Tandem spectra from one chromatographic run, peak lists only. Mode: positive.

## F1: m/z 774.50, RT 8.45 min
Strong [over 40%]: m/z 767.4602; 767.1360; 766.8035; 766.4654; 761.4656; 758.3669; 757.3645; 753.4619; 752.9597
Medium [10 to 40%]: m/z 772.4568; 771.4696; 770.4351; 769.4518; 768.4670; 767.7996; 764.4465; 762.4616; 762.1429; 761.8016; 760.9584; 759.4454; 759.3616; 757.7255; 754.4526; 753.9575; 752.4428; 751.9571; 751.4309

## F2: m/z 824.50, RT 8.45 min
Strong [over 40%]: m/z 819.4357; 817.4917; 816.9911; 816.4948; 811.4932; 810.5097; 809.4913; 808.9925; 808.5016; 807.4760; 804.4872; 804.1598; 803.8230; 803.4866
Medium [10 to 40%]: m/z 824.5062; 822.4869; 813.4881; 812.4784; 806.4674; 805.4750; 803.1528; 801.4911; 800.4837; 799.4846; 798.4864; 795.4872; 794.4869; 793.4900

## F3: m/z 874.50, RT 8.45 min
Strong [over 40%]: m/z 874.5013; 872.5269; 872.0330; 871.5178; 865.0305; 864.5349; 864.0281; 863.4268; 856.5094; 851.3107
Medium [10 to 40%]: m/z 871.0321; 870.1818; 869.5012; 867.2879; 865.5322; 864.4425; 863.5134; 863.0234; 862.4950; 861.4955; 860.4847; 859.4975; 858.5014; 855.5074; 854.9709; 854.4996; 850.5182; 849.5200

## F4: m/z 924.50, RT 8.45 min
Strong [over 40%]: m/z 922.4508; 921.5691; 921.4418; 920.5722; 920.0641; 919.5598; 907.4591; 905.5509; 904.5491; 903.5220; 903.0141; 902.5084
Medium [10 to 40%]: m/z 922.5601; 921.0668; 918.5513; 917.5442; 915.5554; 914.5557; 911.5264; 910.5134; 910.3849; 908.4478; 906.5553; 905.0582; 902.0067; 901.5205; 899.5634; 898.5438

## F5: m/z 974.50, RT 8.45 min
Strong [over 40%]: m/z 967.3366; 966.3370; 965.5243; 960.5497; 959.5376; 959.0496; 958.5401; 957.5366; 953.5505; 952.5414; 951.5132; 950.5460
Medium [10 to 40%]: m/z 972.5580; 972.0488; 971.5826; 967.5460; 966.5522; 966.0318; 965.0268; 962.5638; 961.5466; 961.0754; 958.0370; 952.0339; 951.0363; 947.5491; 946.5391; 934.5578

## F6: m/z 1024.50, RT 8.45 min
Strong [over 40%]: m/z 1022.5831; 1021.5631; 1021.0588; 1015.5816; 1014.5718; 1014.0642; 1013.5655; 1013.0729; 1012.5795; 1009.5941; 1007.0850; 1006.5831; 1006.0667; 1005.5772; 1005.0648; 1004.5947; 1003.0732; 1002.5867; 1002.0944; 1001.5275; 995.5892; 994.0886; 983.5932
Medium [10 to 40%]: m/z 1022.0973; 1016.0842; 1003.5809; 1000.5562; 975.1003

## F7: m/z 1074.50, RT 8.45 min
Strong [over 40%]: m/z 1059.4031; 1058.3976
Medium [10 to 40%]: m/z 1071.6017; 1070.6053; 1069.0997; 1068.5896; 1060.4033; 1056.6132; 1055.6245; 1054.6140; 1052.4678; 1051.4683; 1050.4646
Weak [up to 10%]: m/z 1072.5933; 1072.4502; 1072.1033; 1071.2855; 1071.0729; 1070.1031; 1069.6050; 1066.6240; 1062.1038; 1061.6174; 1061.4125; 1061.1096; 1057.6169; 1053.5061; 936.3285

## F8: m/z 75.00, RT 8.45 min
Strong [over 40%]: m/z 59.0503
Medium [10 to 40%]: m/z 69.0453; 61.0396; 53.0036
Weak [up to 10%]: m/z 67.0517; 60.0491; 59.5326; 58.0323; 56.0501; 53.0375

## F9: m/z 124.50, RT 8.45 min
Strong [over 40%]: m/z 118.0859; 58.0660
Medium [10 to 40%]: m/z 59.0734; 59.0490
Weak [up to 10%]: m/z 121.0320; 120.0829; 119.0902; 117.0899; 114.0899; 114.0641; 109.1022; 109.0166; 108.0797; 91.0574; 86.0949; 86.0707; 84.0818; 81.0705; 80.0488; 77.0410; 74.0588; 73.0651; 72.0808; 70.0650; 69.0695; 67.0539; 65.0385; 55.0541

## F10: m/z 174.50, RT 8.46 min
Strong [over 40%]: m/z 162.1131; 149.0232
Medium [10 to 40%]: m/z 171.1050; 170.0937; 163.1235; 163.0394; 161.1066; 158.0938; 157.0913; 156.0830; 152.0653; 149.1156; 143.0859; 135.0441; 133.0642; 131.0830; 120.0789; 118.0874; 117.0607; 107.0530; 105.0700; 93.0689; 91.0563; 84.9597; 77.0408; 73.0649; 70.0662; 69.0704

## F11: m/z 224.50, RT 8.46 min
Strong [over 40%]: m/z 205.1598; 149.0238
Medium [10 to 40%]: m/z 222.1116; 220.1788; 219.1756; 217.1062; 215.0973; 209.0956; 206.1613; 191.1471; 188.0714; 177.1288; 177.0557; 165.0543; 163.1094; 161.0636; 159.0664; 147.0808; 146.0588; 145.0986; 133.0994; 129.0696; 121.0674; 118.0637; 105.0012; 93.0700; 91.0529; 77.0389

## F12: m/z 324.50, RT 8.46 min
Strong [over 40%]: m/z 316.1806; 315.1365; 296.1833; 273.1247; 177.1124; 133.0862; 120.0815; 89.0598
Medium [10 to 40%]: m/z 319.1505; 317.1254; 316.6809; 316.1424; 314.1520; 313.1599; 309.1949; 307.1224; 304.6971; 301.1435; 296.6868; 287.1431; 274.1202; 255.1161; 227.1183; 221.1383; 199.1261; 175.0974; 166.0892; 131.0710

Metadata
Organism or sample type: Homo sapiens
Acquired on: TripleTOF 5600+
Method: SWATH positive mode
Material: serum
Clinical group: NASH with hepatocellular carcinoma
Study: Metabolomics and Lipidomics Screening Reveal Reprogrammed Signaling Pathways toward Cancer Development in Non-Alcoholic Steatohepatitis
